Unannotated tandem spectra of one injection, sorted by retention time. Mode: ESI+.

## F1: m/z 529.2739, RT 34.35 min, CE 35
{"mz_array": [520.2818, 512.2996, 511.2206, 495.5862, 494.3493, 493.0701, 485.2690, 463.2535, 454.2360, 433.2751, 422.4048, 406.1486, 396.8854, 383.7191, 367.2053, 364.2310, 353.0119, 324.7262, 307.0222, 303.1431, 294.9806, 274.3044, 234.2939, 206.8717, 205.1435, 190.8911, 188.0515, 163.2139],
 "intensity_array": [419, 309, 684, 164, 96, 84, 367, 123, 104, 129, 70, 125, 109, 214, 365, 65, 370, 386, 103, 92, 99, 89, 68, 99, 1000, 298, 315, 174]}

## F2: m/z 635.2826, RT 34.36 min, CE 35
{"mz_array": [617.1208, 616.4363, 503.1484, 473.3135, 472.2318, 413.0137, 412.2639, 394.9653, 394.2995, 359.0708, 328.1118, 327.3118, 251.1315, 233.1397, 204.9712],
 "intensity_array": [213, 24, 23, 296, 566, 1000, 156, 394, 56, 27, 22, 59, 688, 894, 33]}

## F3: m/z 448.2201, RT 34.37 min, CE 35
{"mz_array": [432.9615, 432.2606, 414.9938, 414.1239, 397.0150, 318.1752, 303.2531, 300.8214, 294.8200, 292.9017, 288.0104, 287.0709, 275.0416, 264.9692, 252.7885, 252.1559, 247.0409, 235.0605, 229.0819, 217.0733, 204.9545, 187.0927, 180.9571, 175.1337, 166.9975, 162.8558, 145.0516],
 "intensity_array": [105, 95, 126, 22, 38, 34, 21, 218, 164, 27, 662, 303, 31, 106, 106, 44, 78, 343, 65, 324, 90, 38, 36, 60, 1000, 135, 412]}

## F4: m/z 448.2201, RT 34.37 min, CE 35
{"mz_array": [413.8466, 286.9972],
 "intensity_array": [96, 1000]}

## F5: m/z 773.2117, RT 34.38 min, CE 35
{"mz_array": [760.8001, 755.2372, 754.1657, 611.0231, 569.2988, 449.1437, 431.2325, 287.1773],
 "intensity_array": [21, 34, 31, 708, 30, 1000, 23, 479]}

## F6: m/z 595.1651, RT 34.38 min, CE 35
{"mz_array": [433.0494, 271.0408],
 "intensity_array": [21, 1000]}

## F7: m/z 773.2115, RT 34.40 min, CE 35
{"mz_array": [755.3577, 753.9141, 611.0923, 610.4561, 449.0706, 431.1965, 287.0675],
 "intensity_array": [26, 40, 692, 108, 1000, 32, 621]}

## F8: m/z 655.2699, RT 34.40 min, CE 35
{"mz_array": [637.3002, 415.1382, 397.0760, 379.1907, 276.8125, 231.0056, 205.0148, 188.0210],
 "intensity_array": [25, 98, 170, 52, 33, 21, 1000, 365]}

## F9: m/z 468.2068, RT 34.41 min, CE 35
{"mz_array": [453.2584, 451.2040, 450.4484, 449.4333, 429.9713, 427.3527, 422.3022, 406.2454, 396.1059, 368.2079, 307.2735, 306.2805, 305.2335, 206.0199, 188.0152],
 "intensity_array": [21, 1000, 343, 197, 22, 25, 54, 37, 21, 107, 77, 191, 284, 196, 22]}

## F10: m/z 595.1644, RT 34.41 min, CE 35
{"mz_array": [271.0710],
 "intensity_array": [1000]}

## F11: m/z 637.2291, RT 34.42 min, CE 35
{"mz_array": [619.2657, 618.1106, 601.0978, 475.1832, 474.2285, 414.9883, 413.9197, 412.8926, 395.9019, 395.1373, 328.2432, 327.2205, 252.1752, 251.1188, 235.2038, 234.0434, 233.0468, 205.1001, 188.0434],
 "intensity_array": [26, 37, 21, 366, 931, 25, 92, 86, 24, 29, 30, 67, 44, 55, 28, 54, 53, 1000, 382]}

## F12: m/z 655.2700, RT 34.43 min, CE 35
{"mz_array": [433.0395, 414.9168, 396.9968, 379.1264, 276.9926, 212.8636, 204.9924, 187.9625],
 "intensity_array": [21, 123, 199, 58, 25, 21, 1000, 372]}

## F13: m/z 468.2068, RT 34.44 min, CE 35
{"mz_array": [451.2561, 450.5139, 449.6917, 422.2740, 368.1382, 335.2958, 314.0078, 307.1777, 306.1864, 305.1591, 288.2657, 287.0634, 273.8969, 220.1708, 205.9962, 181.1265, 167.1715],
 "intensity_array": [1000, 261, 121, 47, 86, 31, 22, 40, 109, 198, 25, 21, 41, 25, 36, 31, 25]}

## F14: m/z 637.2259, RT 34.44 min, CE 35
{"mz_array": [618.0573, 600.4084, 475.3366, 474.2584, 414.9285, 413.9740, 412.8841, 396.1423, 395.2737, 327.2047, 253.1818, 252.1072, 251.0172, 234.1225, 233.0038, 205.0351, 188.0069],
 "intensity_array": [45, 27, 322, 1000, 51, 109, 124, 32, 24, 63, 26, 54, 81, 78, 89, 924, 396]}

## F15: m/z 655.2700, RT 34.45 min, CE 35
{"mz_array": [638.2068, 612.2918, 578.2819, 569.2684, 451.9117, 416.1299, 415.2452, 398.0619, 396.9689, 380.1539, 379.2281, 277.1074, 276.0399, 249.0083, 206.0597, 205.0220, 189.1320, 188.0807],
 "intensity_array": [35, 111, 112, 82, 20, 94, 79, 211, 127, 52, 36, 24, 22, 32, 568, 1000, 257, 372]}

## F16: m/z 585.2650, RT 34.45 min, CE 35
{"mz_array": [424.2933, 423.3644, 206.1077, 204.9811, 188.0215],
 "intensity_array": [35, 327, 23, 1000, 510]}

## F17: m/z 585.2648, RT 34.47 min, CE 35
{"mz_array": [567.3405, 424.3189, 423.2228, 205.0328, 188.0354],
 "intensity_array": [22, 34, 299, 1000, 466]}

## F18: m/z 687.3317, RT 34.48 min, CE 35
{"mz_array": [670.4462, 669.2158, 668.3154, 595.8325, 554.5837, 525.2132, 524.3539, 505.1227, 482.7685, 481.3414, 465.0994, 460.9530, 444.7043, 424.9053, 350.4326, 339.0800, 337.0305, 333.1062, 331.2195, 320.8417, 312.8976, 303.0982, 295.0989, 285.0116, 277.0880, 258.7688, 241.0354, 205.0431],
 "intensity_array": [54, 110, 95, 40, 35, 60, 68, 37, 471, 34, 134, 35, 37, 46, 122, 103, 42, 129, 77, 128, 161, 199, 684, 137, 82, 162, 39, 1000]}

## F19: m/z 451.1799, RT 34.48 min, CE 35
{"mz_array": [434.1981, 433.1696, 417.4422, 415.7708, 392.6899, 391.0956, 363.2815, 361.2766, 357.1779, 355.1547, 332.1725, 331.1912, 295.6807, 294.0293, 289.1536, 288.1557, 287.0966, 246.0613, 235.1648, 231.1266, 172.8818, 168.1442, 167.1700, 145.9551],
 "intensity_array": [41, 94, 21, 21, 61, 116, 70, 28, 30, 27, 25, 89, 33, 32, 1000, 217, 226, 20, 31, 34, 23, 207, 208, 22]}

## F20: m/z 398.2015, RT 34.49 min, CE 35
{"mz_array": [380.2216, 352.1879, 351.2398, 311.3425, 273.7091, 254.1374, 253.2029, 248.1849, 234.7686, 196.8941, 194.0539, 189.1525, 150.0057, 145.9326, 137.8967, 137.1535, 130.9816],
 "intensity_array": [1000, 68, 67, 82, 100, 124, 215, 81, 115, 43, 293, 58, 101, 482, 110, 73, 245]}

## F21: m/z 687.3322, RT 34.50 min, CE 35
{"mz_array": [669.0469, 668.0378, 555.2531, 524.2566, 511.2877, 482.9384, 482.2173, 465.1558, 464.4325, 392.1760, 348.7864, 337.1649, 333.0591, 332.3396, 321.1081, 320.2971, 312.8895, 303.2543, 295.1969, 285.1214, 277.0120, 267.0633, 259.0010, 249.1450, 240.9735, 230.8417, 206.0050, 205.0911],
 "intensity_array": [176, 94, 40, 53, 47, 355, 167, 95, 40, 40, 42, 51, 138, 131, 118, 51, 196, 94, 619, 181, 78, 66, 180, 68, 70, 33, 51, 1000]}

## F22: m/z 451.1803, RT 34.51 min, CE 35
{"mz_array": [442.0973, 433.2366, 427.8391, 416.4380, 407.1958, 397.4321, 391.2046, 378.2724, 363.1627, 361.0547, 349.9438, 335.2810, 333.0115, 332.1097, 330.9788, 307.3616, 304.7067, 289.1684, 288.2490, 287.0748, 271.2664, 259.3073, 252.7892, 245.9940, 218.1119, 168.1115, 166.9793],
 "intensity_array": [70, 161, 52, 39, 123, 21, 182, 23, 58, 59, 20, 46, 25, 27, 51, 20, 68, 1000, 167, 133, 28, 32, 43, 30, 20, 151, 172]}

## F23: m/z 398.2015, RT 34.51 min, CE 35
{"mz_array": [383.0547, 380.0454, 371.1242, 361.8458, 354.2255, 352.3039, 350.1830, 340.0995, 334.1106, 309.1755, 294.2577, 285.1061, 269.1748, 266.3060, 253.0774, 235.2097, 234.0785, 231.8762, 231.1072, 226.9882, 226.1656, 215.7605, 206.9416, 178.2216, 177.0921, 175.2077, 165.8426, 149.9788],
 "intensity_array": [94, 1000, 45, 52, 174, 66, 53, 52, 46, 49, 42, 95, 151, 77, 349, 224, 45, 80, 116, 87, 28, 35, 42, 63, 42, 38, 81, 52]}

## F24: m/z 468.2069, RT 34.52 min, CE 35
{"mz_array": [451.3052, 450.6641, 449.2008, 433.7448, 432.9930, 431.9956, 427.7865, 415.0193, 407.3050, 383.1162, 371.3939, 306.9995, 306.3563, 185.1927],
 "intensity_array": [1000, 237, 40, 23, 34, 48, 58, 39, 31, 30, 21, 65, 45, 31]}

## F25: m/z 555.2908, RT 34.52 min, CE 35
{"mz_array": [537.0779, 205.0920, 188.0201],
 "intensity_array": [24, 1000, 493]}

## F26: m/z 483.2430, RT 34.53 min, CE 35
{"mz_array": [474.9661, 474.2825, 466.3459, 465.1440, 447.1764, 439.2911, 429.1288, 423.2336, 417.3506, 416.4100, 392.8600, 391.1203, 378.4359, 377.0521, 369.1755, 350.7177, 321.2635, 307.2232, 303.1987, 291.2963, 285.1608, 262.9761, 251.0386, 206.1783, 204.9904, 188.0677, 156.1543, 146.1841],
 "intensity_array": [245, 95, 78, 1000, 92, 69, 115, 60, 58, 178, 109, 52, 52, 75, 107, 60, 220, 66, 837, 78, 52, 107, 71, 76, 698, 813, 55, 86]}

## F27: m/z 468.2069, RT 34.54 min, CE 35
{"mz_array": [452.2133, 451.2227, 450.4422, 437.3285, 433.8532, 432.9215, 425.1088, 415.8116, 414.7387, 307.0833, 306.3555, 288.3092],
 "intensity_array": [40, 1000, 173, 22, 59, 52, 40, 35, 37, 61, 52, 29]}

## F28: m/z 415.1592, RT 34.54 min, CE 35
{"mz_array": [397.2227, 396.3310, 387.0375, 385.2639, 379.2236, 378.1913, 368.8421, 361.2414, 356.1472, 353.3085, 351.2978, 349.3807, 341.3376, 333.0636, 318.3380, 313.3615, 295.2439, 287.1005, 275.1646, 249.0961, 229.1149, 179.1325, 167.0528, 150.9807, 149.1711, 145.1627, 139.0459, 121.1156],
 "intensity_array": [1000, 467, 314, 92, 290, 74, 122, 97, 47, 55, 147, 76, 48, 61, 90, 56, 50, 59, 76, 228, 124, 56, 417, 59, 80, 117, 68, 76]}

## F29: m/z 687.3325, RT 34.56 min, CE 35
{"mz_array": [670.0716, 666.4781, 664.3588, 648.1453, 644.4089, 586.2841, 583.6465, 526.2990, 513.6504, 511.9648, 485.2434, 483.7860, 482.1921, 465.8166, 464.4407, 445.0209, 336.9335, 321.3864, 312.8990, 303.0138, 295.9695, 294.8864, 292.9214, 286.1807, 285.2189, 258.8897, 206.1205, 204.9980],
 "intensity_array": [883, 110, 181, 179, 95, 155, 112, 356, 89, 135, 135, 328, 102, 115, 89, 96, 96, 89, 365, 387, 675, 1000, 96, 168, 122, 99, 271, 444]}

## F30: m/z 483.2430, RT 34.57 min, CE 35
{"mz_array": [474.0812, 466.1624, 465.2557, 447.3134, 441.8575, 439.1904, 437.0657, 435.1263, 423.8102, 420.7598, 389.6896, 375.2809, 362.2629, 351.1715, 339.2643, 320.8383, 303.2816, 300.8108, 294.9242, 292.1584, 287.0727, 235.0081, 216.1397, 205.0413, 201.0878, 189.2269, 188.0791, 146.1420],
 "intensity_array": [154, 72, 1000, 52, 615, 135, 144, 289, 69, 69, 67, 63, 66, 143, 113, 201, 602, 75, 109, 66, 102, 56, 59, 375, 52, 99, 303, 179]}

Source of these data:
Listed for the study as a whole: Petroselinum crispum, blank sample
Acquired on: LTQ-FT (Thermo Fisher Scientific)
Sample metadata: tissue: shoot; cultivar: Paramount; organism: Petroselinum crispum; treatment: greenhouse grown, 34S labeled
Dataset: LC-MS analysis of parsley
